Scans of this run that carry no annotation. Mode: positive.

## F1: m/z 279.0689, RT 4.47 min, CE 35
```text
219.056; 100
149.023; 37
162.008; 18
201.045; 8
57.070; 8
162.992; 5
121.871; 4
137.119; 4
156.126; 4
```

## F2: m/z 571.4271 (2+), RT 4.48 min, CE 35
```text
133.085; 100
173.456; 49
177.111; 32
173.466; 25
221.138; 24
434.378; 21
327.199; 18
223.902; 16
1027.802; 15
268.092; 15
920.566; 15
328.010; 15
242.511; 15
123.876; 13
178.115; 13
117.091; 13
174.187; 13
124.080; 12
142.317; 11
146.729; 11
136.765; 10
126.011; 10
108.365; 9
```

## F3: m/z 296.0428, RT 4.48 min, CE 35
```text
198.000; 100
221.016; 33
267.004; 14
135.981; 5
116.052; 3
179.990; 3
251.063; 2
```

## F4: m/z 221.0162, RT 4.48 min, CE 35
```text
198.000; 100
221.016; 16
62.929; 10
135.981; 9
102.037; 5
72.080; 5
```

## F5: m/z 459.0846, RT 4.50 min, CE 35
```text
100.086; 100
162.008; 72
279.068; 35
433.353; 15
103.136; 15
397.774; 14
441.747; 14
391.954; 13
150.161; 13
```

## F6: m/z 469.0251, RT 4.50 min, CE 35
```text
198.000; 100
267.004; 79
296.042; 26
221.016; 13
89.059; 10
283.174; 8
105.069; 4
179.990; 4
133.085; 4
251.063; 3
77.019; 3
397.871; 3
185.113; 3
195.001; 3
276.773; 3
135.982; 3
176.794; 3
409.903; 3
192.197; 3
85.039; 3
89.082; 2
95.998; 2
96.993; 2
200.928; 2
423.413; 2
81.009; 2
```

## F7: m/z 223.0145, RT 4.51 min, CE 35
```text
199.998; 100
73.028; 23
124.012; 17
204.192; 16
103.079; 16
126.873; 16
64.927; 15
77.916; 15
```

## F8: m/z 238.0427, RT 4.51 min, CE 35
```text
198.000; 100
238.043; 77
138.992; 71
135.981; 18
121.966; 13
70.065; 9
221.016; 9
120.982; 9
79.955; 8
62.929; 6
179.989; 6
116.052; 5
162.008; 5
192.123; 4
103.955; 4
203.924; 4
```

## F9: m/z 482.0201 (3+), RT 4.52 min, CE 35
```text
238.043; 100
237.035; 66
207.996; 59
162.008; 18
138.992; 14
283.174; 14
173.459; 10
341.305; 9
198.000; 8
221.016; 7
267.003; 6
192.055; 6
133.085; 4
465.376; 4
302.006; 4
996.815; 3
296.043; 3
1242.137; 3
1377.555; 3
1248.524; 3
176.023; 3
596.240; 3
496.339; 3
636.304; 2
324.101; 2
918.291; 2
226.292; 2
191.653; 2
```

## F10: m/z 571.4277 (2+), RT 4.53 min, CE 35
```text
133.085; 100
173.462; 31
177.111; 29
221.137; 18
575.459; 17
227.012; 16
169.724; 16
335.546; 16
1035.753; 15
800.646; 15
679.597; 15
310.817; 14
222.748; 13
364.233; 13
186.591; 13
279.630; 13
128.507; 13
134.089; 12
121.743; 11
131.104; 10
114.862; 10
114.709; 9
135.057; 9
```

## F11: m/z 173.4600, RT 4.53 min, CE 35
```text
98.986; 100
135.885; 92
75.030; 92
```

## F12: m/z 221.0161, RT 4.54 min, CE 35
```text
198.000; 100
221.016; 17
62.929; 15
193.080; 13
116.886; 12
203.190; 12
185.849; 11
170.067; 11
```

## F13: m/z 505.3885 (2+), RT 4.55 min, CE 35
```text
173.463; 100
133.085; 69
177.111; 42
173.454; 37
221.137; 27
362.222; 21
428.043; 15
199.125; 15
515.466; 15
932.511; 15
325.267; 14
460.028; 14
193.225; 13
393.974; 13
267.496; 13
279.249; 13
408.051; 13
412.930; 12
215.148; 12
298.016; 12
167.971; 12
184.128; 11
155.722; 11
113.173; 10
101.270; 9
108.757; 8
111.947; 8
101.458; 7
```

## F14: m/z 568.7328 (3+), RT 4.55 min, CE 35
```text
147.360; 100
173.458; 86
551.449; 79
147.351; 77
147.368; 53
357.335; 52
177.111; 47
207.520; 46
230.466; 44
147.344; 43
147.335; 43
622.163; 42
234.680; 42
551.906; 41
221.137; 38
184.396; 37
169.599; 35
180.173; 35
181.055; 34
162.261; 30
147.375; 30
139.964; 29
```

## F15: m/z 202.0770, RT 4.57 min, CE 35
```text
202.077; 100
140.070; 3
102.091; 3
60.982; 3
149.113; 3
```

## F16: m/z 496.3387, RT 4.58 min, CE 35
```text
184.073; 100
89.059; 71
283.174; 51
496.341; 50
468.001; 34
344.875; 32
133.085; 32
197.895; 32
274.287; 31
334.879; 30
151.930; 28
105.925; 28
263.206; 27
104.106; 26
72.993; 26
```

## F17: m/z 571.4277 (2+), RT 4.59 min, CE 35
```text
133.085; 100
177.111; 35
173.462; 28
221.137; 21
1123.604; 16
437.277; 15
944.409; 15
428.763; 15
353.497; 15
510.861; 14
331.926; 14
505.045; 13
464.913; 13
448.336; 13
143.439; 11
178.116; 11
174.339; 11
134.089; 11
141.282; 11
131.070; 11
112.363; 10
117.090; 10
126.683; 10
107.324; 9
124.016; 9
117.784; 9
116.259; 9
121.277; 9
```

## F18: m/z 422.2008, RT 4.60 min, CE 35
```text
422.201; 100
378.174; 8
288.010; 7
412.035; 7
359.367; 7
```

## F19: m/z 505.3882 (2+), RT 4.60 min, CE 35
```text
173.456; 100
133.085; 73
173.466; 41
177.112; 36
845.015; 19
199.124; 17
1010.296; 17
353.216; 16
362.222; 14
380.797; 14
770.329; 13
193.236; 11
189.565; 11
136.806; 10
151.099; 9
131.980; 9
106.449; 8
108.356; 7
107.075; 7
103.201; 7
104.987; 7
```

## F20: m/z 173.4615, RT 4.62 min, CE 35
```text
72.080; 100
170.080; 81
130.888; 81
99.987; 80
77.055; 72
```

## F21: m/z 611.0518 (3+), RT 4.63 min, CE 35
```text
173.456; 100
173.465; 40
177.112; 38
221.137; 36
1330.056; 29
914.054; 26
1587.234; 25
257.349; 25
947.944; 25
240.534; 21
271.594; 21
239.130; 21
286.522; 21
162.627; 18
151.812; 18
```

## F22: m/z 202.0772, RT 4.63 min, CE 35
```text
202.077; 100
155.162; 4
143.111; 3
97.912; 3
```

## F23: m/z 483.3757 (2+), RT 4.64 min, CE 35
```text
133.085; 100
173.457; 79
147.353; 69
173.464; 65
147.363; 57
901.245; 52
905.272; 49
147.372; 49
378.423; 49
283.174; 46
619.738; 43
284.178; 42
147.194; 42
366.564; 41
214.645; 41
146.418; 40
147.343; 37
134.989; 34
170.112; 34
121.316; 33
147.333; 33
135.682; 33
147.383; 32
145.810; 31
114.995; 29
102.842; 28
104.106; 27
```

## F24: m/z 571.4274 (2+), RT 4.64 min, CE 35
```text
173.457; 100
133.085; 49
177.112; 20
1017.945; 15
996.934; 15
783.948; 14
551.560; 12
240.041; 12
816.756; 12
254.157; 11
398.021; 11
241.966; 11
228.553; 11
238.765; 10
199.882; 10
134.088; 10
207.483; 10
179.808; 10
167.147; 9
145.795; 9
135.986; 9
121.649; 9
128.554; 8
125.749; 8
110.149; 7
```

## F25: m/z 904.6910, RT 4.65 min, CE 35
```text
726.179; 100
800.735; 98
844.575; 96
133.086; 90
525.117; 84
172.093; 72
173.195; 65
135.000; 63
```

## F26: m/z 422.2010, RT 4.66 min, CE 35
```text
422.201; 100
378.174; 8
92.988; 6
86.944; 5
171.906; 5
102.014; 5
```

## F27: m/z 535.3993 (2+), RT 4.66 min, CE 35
```text
173.456; 100
173.465; 62
133.085; 46
199.124; 24
177.112; 21
502.819; 20
663.946; 20
963.277; 19
392.797; 19
281.789; 18
198.442; 18
373.689; 17
349.316; 17
289.376; 17
170.765; 17
332.271; 16
121.311; 16
400.050; 16
314.003; 16
154.644; 14
147.013; 14
131.999; 13
138.908; 13
145.600; 12
107.468; 11
111.849; 11
109.620; 10
104.108; 10
```

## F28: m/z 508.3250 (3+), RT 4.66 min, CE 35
```text
173.457; 100
133.085; 87
491.430; 83
177.112; 34
202.757; 26
1384.774; 25
313.346; 22
760.066; 22
604.119; 20
358.888; 20
176.071; 18
245.977; 18
148.802; 17
258.900; 17
144.776; 17
141.989; 16
```

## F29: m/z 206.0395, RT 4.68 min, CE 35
```text
162.013; 100
116.052; 65
88.021; 64
59.990; 38
126.887; 34
86.059; 32
62.981; 32
160.018; 28
88.927; 28
```

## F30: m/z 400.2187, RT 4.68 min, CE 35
```text
86.096; 100
284.160; 42
70.065; 38
315.732; 33
70.972; 31
312.155; 31
```

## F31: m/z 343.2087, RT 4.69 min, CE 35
```text
128.070; 100
240.232; 21
269.112; 17
325.349; 13
64.073; 10
```

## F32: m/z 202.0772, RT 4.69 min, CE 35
```text
202.077; 100
102.091; 4
89.933; 3
104.870; 3
```

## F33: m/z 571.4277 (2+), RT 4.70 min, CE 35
```text
173.460; 100
133.085; 97
177.112; 23
428.761; 20
616.463; 17
736.319; 16
222.243; 16
365.071; 16
214.920; 14
185.460; 14
195.166; 13
134.089; 12
282.322; 12
141.385; 12
121.289; 10
```

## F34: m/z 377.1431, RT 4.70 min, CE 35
```text
377.143; 100
336.116; 70
317.121; 53
239.063; 16
221.052; 9
282.937; 8
144.995; 8
83.919; 7
96.949; 7
171.128; 7
```

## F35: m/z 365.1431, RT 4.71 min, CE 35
```text
365.143; 100
98.060; 7
88.094; 4
68.927; 3
68.923; 3
```

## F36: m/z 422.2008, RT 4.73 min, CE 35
```text
422.201; 100
141.143; 14
374.422; 13
120.982; 13
209.808; 12
64.089; 11
```

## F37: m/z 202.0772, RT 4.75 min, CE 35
```text
202.077; 100
173.463; 14
89.825; 4
104.042; 3
113.472; 3
103.458; 3
58.194; 3
81.162; 3
119.350; 3
55.587; 3
```

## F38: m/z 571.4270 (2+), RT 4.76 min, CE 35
```text
173.463; 100
133.085; 56
173.454; 29
177.112; 21
563.917; 15
274.739; 15
683.321; 14
221.138; 14
230.087; 13
362.266; 13
224.171; 12
174.412; 12
203.951; 12
198.467; 11
146.621; 11
155.888; 10
178.280; 10
128.085; 10
122.212; 9
113.400; 8
109.686; 8
```

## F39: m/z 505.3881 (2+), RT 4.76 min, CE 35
```text
173.460; 100
133.085; 57
177.111; 38
547.330; 19
503.307; 18
362.223; 18
702.103; 15
470.739; 15
451.670; 14
244.718; 13
271.081; 13
273.156; 13
196.252; 12
185.204; 11
160.152; 11
152.709; 11
152.029; 11
147.997; 10
133.643; 10
143.595; 10
124.841; 10
143.484; 10
99.302; 8
99.408; 8
```

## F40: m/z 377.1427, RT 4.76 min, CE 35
```text
377.143; 100
336.116; 94
317.121; 81
239.063; 18
321.246; 16
235.052; 15
221.871; 14
116.942; 14
299.201; 14
183.999; 13
288.351; 13
69.009; 12
```

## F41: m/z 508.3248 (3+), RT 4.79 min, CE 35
```text
133.085; 100
491.430; 99
173.458; 85
177.111; 39
179.869; 31
930.687; 30
414.322; 29
1233.818; 28
297.017; 27
446.293; 26
138.819; 20
169.021; 20
142.430; 20
148.876; 20
130.040; 19
143.355; 19
137.718; 18
```

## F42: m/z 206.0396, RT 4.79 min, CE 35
```text
162.013; 100
116.052; 72
88.021; 56
106.959; 30
```

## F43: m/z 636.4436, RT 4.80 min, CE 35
```text
89.059; 100
133.085; 75
87.044; 69
177.112; 57
409.926; 43
443.759; 35
121.025; 34
500.764; 34
141.826; 34
309.921; 33
94.940; 32
89.070; 30
```

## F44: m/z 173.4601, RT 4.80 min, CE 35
```text
56.078; 100
130.067; 99
94.061; 99
62.021; 96
128.128; 89
```

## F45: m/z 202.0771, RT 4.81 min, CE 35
```text
202.077; 100
176.070; 3
93.122; 3
62.014; 3
```

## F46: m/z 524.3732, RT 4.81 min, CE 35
```text
89.059; 100
133.085; 90
388.294; 34
153.845; 31
507.425; 30
488.848; 30
151.115; 29
171.186; 28
249.081; 28
108.951; 28
186.056; 26
```

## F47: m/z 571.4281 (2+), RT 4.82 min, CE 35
```text
133.085; 100
177.111; 48
173.456; 43
173.465; 32
221.137; 21
385.367; 18
563.915; 17
221.639; 16
563.415; 15
428.763; 15
134.089; 15
178.424; 14
316.432; 13
210.115; 12
207.427; 12
309.955; 12
156.583; 11
361.287; 11
170.984; 10
117.090; 10
111.090; 9
121.057; 8
111.928; 8
110.250; 7
```

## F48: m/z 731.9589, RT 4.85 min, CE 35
```text
89.060; 100
133.086; 69
87.044; 39
177.112; 23
376.417; 22
129.953; 21
379.419; 20
479.222; 20
298.182; 18
341.874; 18
135.107; 17
338.253; 17
268.237; 17
```

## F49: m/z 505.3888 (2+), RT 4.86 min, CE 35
```text
133.085; 100
173.459; 37
362.222; 36
177.111; 31
221.138; 23
369.948; 21
199.124; 20
591.358; 20
530.427; 20
431.414; 20
839.113; 19
370.733; 19
503.308; 19
334.928; 18
523.030; 18
845.341; 17
243.150; 17
181.779; 16
339.675; 16
305.885; 16
178.280; 14
175.785; 14
118.836; 14
160.195; 14
153.081; 13
196.488; 13
124.675; 13
131.249; 12
```

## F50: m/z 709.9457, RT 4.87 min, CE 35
```text
89.060; 100
133.086; 66
177.113; 48
87.044; 28
692.907; 16
439.770; 15
98.994; 15
503.211; 14
112.153; 13
214.115; 13
```

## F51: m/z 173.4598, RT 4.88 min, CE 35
```text
173.458; 100
111.564; 12
78.818; 12
79.014; 11
79.511; 11
62.570; 11
137.280; 10
125.907; 10
97.123; 10
```

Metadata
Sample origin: Homo sapiens
Instrument: Obitrap ID-X Tribrid
Material: tibial bone
Time: 2-10 days (fresh, pre-placement)
Decomposition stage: Fresh
Method: HILIC, positive ESI, metabolomics
Clinical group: deceased body donor
Data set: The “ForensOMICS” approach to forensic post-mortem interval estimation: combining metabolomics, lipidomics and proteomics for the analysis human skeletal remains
